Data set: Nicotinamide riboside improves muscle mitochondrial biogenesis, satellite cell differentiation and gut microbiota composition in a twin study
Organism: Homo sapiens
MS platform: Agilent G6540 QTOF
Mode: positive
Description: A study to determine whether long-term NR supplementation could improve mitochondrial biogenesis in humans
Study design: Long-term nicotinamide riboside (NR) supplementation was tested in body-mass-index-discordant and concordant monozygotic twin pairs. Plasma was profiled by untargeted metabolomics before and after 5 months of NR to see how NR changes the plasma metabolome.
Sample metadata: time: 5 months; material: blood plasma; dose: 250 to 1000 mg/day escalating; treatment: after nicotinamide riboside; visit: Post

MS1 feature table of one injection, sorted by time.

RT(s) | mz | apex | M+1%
206 | 798.780 | 8.4e2 | -
206 | 966.215 | 8.4e2 | -
206 | 784.282 | 7.9e2 | -
206 | 821.711 | 7.8e2 | -
206 | 227.174 | 7.7e2 | -
206 | 964.220 | 7.7e2 | -
206 | 905.430 | 7.2e2 | -
206 | 227.155 | 6.7e2 | -
206 | 989.142 | 6.6e2 | -
206 | 782.281 | 6.5e2 | -
206 | 1014.070 | 6.2e2 | -
206 | 941.295 | 5.9e2 | -
206 | 91.966 | 5.8e2 | -
206 | 266.754 | 5.6e2 | -
206 | 991.141 | 5.4e2 | -
206 | 1220.409 | 5.0e2 | -
206 | 114.065 | 4.4e2 | -
206 | 333.299 | 4.4e2 | -
206 | 266.224 | 4.3e2 | -
206 | 497.422 | 3.9e2 | -
206 | 959.967 | 3.9e2 | -
206 | 188.826 | 2.2e3 | -
206 | 410.623 | 1.7e3 | -
206 | 264.756 | 1.5e3 | -
206 | 412.620 | 1.5e3 | -
206 | 560.485 | 1.3e3 | -
206 | 562.483 | 1.2e3 | -
206 | 634.417 | 1.1e3 | -
206 | 340.684 | 1.1e3 | -
206 | 488.550 | 1.0e3 | -
206 | 408.624 | 1.0e3 | -
206 | 708.352 | 9.8e2 | -
206 | 632.422 | 7.3e2 | -
206 | 564.480 | 7.0e2 | -
206 | 712.345 | 5.7e2 | -
206 | 706.353 | 5.5e2 | -
206 | 482.557 | 5.5e2 | -
206 | 453.396 | 5.5e2 | -
206 | 1002.082 | 5.5e2 | -
207 | 334.693 | 1.9e3 | -
207 | 486.553 | 1.6e3 | -
207 | 484.556 | 1.6e3 | -
207 | 558.488 | 1.4e3 | -
207 | 139.123 | 1.3e3 | -
207 | 190.822 | 8.9e2 | -
207 | 638.412 | 5.9e2 | -
207 | 322.289 | 5.8e2 | -
207 | 191.056 | 5.7e2 | -
207 | 425.366 | 5.3e2 | -
207 | 992.103 | 5.7e2 | -
208 | 260.075 | 5.8e2 | -
210 | 71.037 | 8.3e2 | -
212 | 266.753 | 6.2e2 | -
212 | 547.399 | 6.2e2 | 45
212 | 145.097 | 6.3e2 | -
212 | 490.548 | 4.4e2 | -
212 | 497.341 | 4.2e2 | -
213 | 276.196 | 1.2e3 | -
213 | 225.034 | 1.1e3 | -
213 | 366.373 | 9.6e2 | 35
213 | 312.156 | 9.4e2 | -
213 | 1004.075 | 4.9e2 | -
213 | 89.060 | 4.6e2 | -
213 | 275.095 | 4.6e2 | -
213 | 996.092 | 4.5e2 | -
213 | 378.328 | 4.3e2 | -
213 | 297.242 | 4.3e2 | -
213 | 321.314 | 4.0e2 | -
213 | 213.196 | 3.7e2 | -
214 | 337.142 | 1.9e3 | 25
214 | 285.007 | 1.9e3 | -
214 | 336.323 | 1.4e3 | -
214 | 408.179 | 1.4e3 | -
214 | 571.460 | 8.7e2 | -
214 | 391.284 | 7.6e2 | -
214 | 271.972 | 6.5e2 | -
214 | 258.101 | 6.5e2 | -
214 | 226.179 | 6.3e2 | -
214 | 217.003 | 6.0e2 | -
214 | 506.217 | 5.4e2 | -
214 | 392.651 | 5.0e2 | -
214 | 260.071 | 5.0e2 | -
214 | 308.116 | 4.8e2 | -
214 | 692.376 | 4.3e2 | -
214 | 310.129 | 3.9e2 | -
214 | 283.007 | 1.8e3 | -
214 | 414.616 | 9.7e2 | -
214 | 994.095 | 7.2e2 | -
214 | 364.142 | 7.0e2 | -
214 | 292.902 | 7.0e2 | -
214 | 992.096 | 6.6e2 | -
214 | 239.148 | 6.6e2 | -
214 | 299.141 | 6.4e2 | -
214 | 988.104 | 6.2e2 | -
214 | 544.510 | 6.2e2 | -
214 | 394.648 | 5.8e2 | -
214 | 320.964 | 5.7e2 | -
214 | 1010.074 | 5.1e2 | -
214 | 796.783 | 5.0e2 | -
214 | 81.988 | 5.0e2 | -
214 | 548.505 | 4.8e2 | -
214 | 694.373 | 4.8e2 | -
214 | 239.081 | 4.4e2 | -
214 | 322.962 | 4.4e2 | -
214 | 766.309 | 4.3e2 | -
214 | 679.508 | 4.3e2 | -
214 | 905.423 | 4.0e2 | -
214 | 350.287 | 3.8e2 | -
214 | 782.570 | 3.7e2 | -
215 | 116.891 | 1.4e3 | -
215 | 320.716 | 9.8e2 | -
215 | 468.580 | 8.3e2 | -
215 | 425.367 | 7.7e2 | -
215 | 615.092 | 6.7e2 | -
215 | 346.132 | 6.6e2 | -
215 | 139.049 | 6.4e2 | -
215 | 594.160 | 6.4e2 | 58
215 | 758.570 | 6.0e2 | -
215 | 472.576 | 5.9e2 | -
215 | 618.442 | 5.6e2 | -
215 | 798.780 | 5.0e2 | -
215 | 243.206 | 5.0e2 | -
215 | 601.471 | 4.6e2 | -
215 | 301.118 | 4.0e2 | -
215 | 109.076 | 3.9e2 | -
215 | 248.781 | 6.8e2 | -
215 | 269.976 | 4.8e2 | -
215 | 676.677 | 4.6e2 | -
215 | 200.131 | 4.4e2 | -
215 | 184.046 | 3.8e2 | -
215 | 786.204 | 3.8e2 | -
216 | 380.337 | 1.8e3 | -
216 | 383.385 | 1.8e3 | 30
216 | 376.297 | 1.6e3 | -
216 | 496.338 | 1.1e3 | -
216 | 520.338 | 5.7e2 | -
216 | 266.104 | 5.5e2 | -
216 | 546.507 | 5.1e2 | -
216 | 125.090 | 4.9e2 | -
216 | 620.438 | 3.8e2 | -
216 | 142.097 | 3.8e2 | -
217 | 266.106 | 8.7e2 | -
217 | 246.784 | 7.5e2 | -
217 | 409.371 | 7.0e2 | -
217 | 203.065 | 6.9e2 | -
217 | 990.104 | 6.6e2 | -
217 | 369.382 | 5.0e2 | -
217 | 819.710 | 4.9e2 | -
217 | 288.229 | 4.7e2 | -
217 | 354.345 | 4.1e2 | -
217 | 794.789 | 4.0e2 | -
217 | 289.294 | 3.9e2 | -
217 | 496.420 | 1.8e3 | -
217 | 227.175 | 1.2e3 | -
217 | 262.252 | 7.2e2 | -
217 | 378.322 | 7.2e2 | -
217 | 391.342 | 6.9e2 | -
217 | 396.647 | 6.7e2 | -
217 | 243.134 | 6.5e2 | -
217 | 282.149 | 5.7e2 | -
217 | 171.149 | 5.0e2 | -
217 | 322.131 | 4.0e2 | -
217 | 281.000 | 3.9e2 | -
218 | 377.326 | 1.2e3 | -
218 | 821.709 | 5.2e2 | -
218 | 585.475 | 4.6e2 | -
218 | 213.141 | 4.6e2 | -
218 | 446.136 | 4.4e2 | -
218 | 196.023 | 1.3e3 | -
218 | 122.081 | 9.7e2 | -
218 | 302.123 | 7.2e2 | -
218 | 542.515 | 4.3e2 | -
218 | 466.582 | 3.9e2 | -
219 | 114.065 | 1.2e3 | -
219 | 470.578 | 1.0e3 | -
219 | 323.053 | 9.8e2 | -
219 | 322.714 | 8.5e2 | -
219 | 279.031 | 6.3e2 | -
219 | 513.419 | 5.3e2 | -
219 | 305.050 | 4.8e2 | -
219 | 309.295 | 4.7e2 | -
220 | 199.064 | 6.1e2 | -
220 | 346.072 | 4.7e2 | -
220 | 358.092 | 4.3e2 | -
220 | 817.712 | 8.2e2 | -
220 | 375.098 | 7.9e2 | -
220 | 318.719 | 6.3e2 | -
220 | 658.505 | 5.9e2 | -
220 | 244.786 | 5.4e2 | -
220 | 280.236 | 5.0e2 | -
221 | 145.031 | 8.7e2 | -
221 | 158.154 | 7.3e2 | -
221 | 170.854 | 6.4e2 | -
221 | 155.117 | 4.2e2 | -
221 | 141.102 | 4.0e2 | -
221 | 815.715 | 4.0e2 | -
221 | 435.322 | 3.8e2 | -
221 | 257.221 | 4.5e2 | -
222 | 162.058 | 1.5e3 | -
222 | 244.191 | 1.0e3 | -
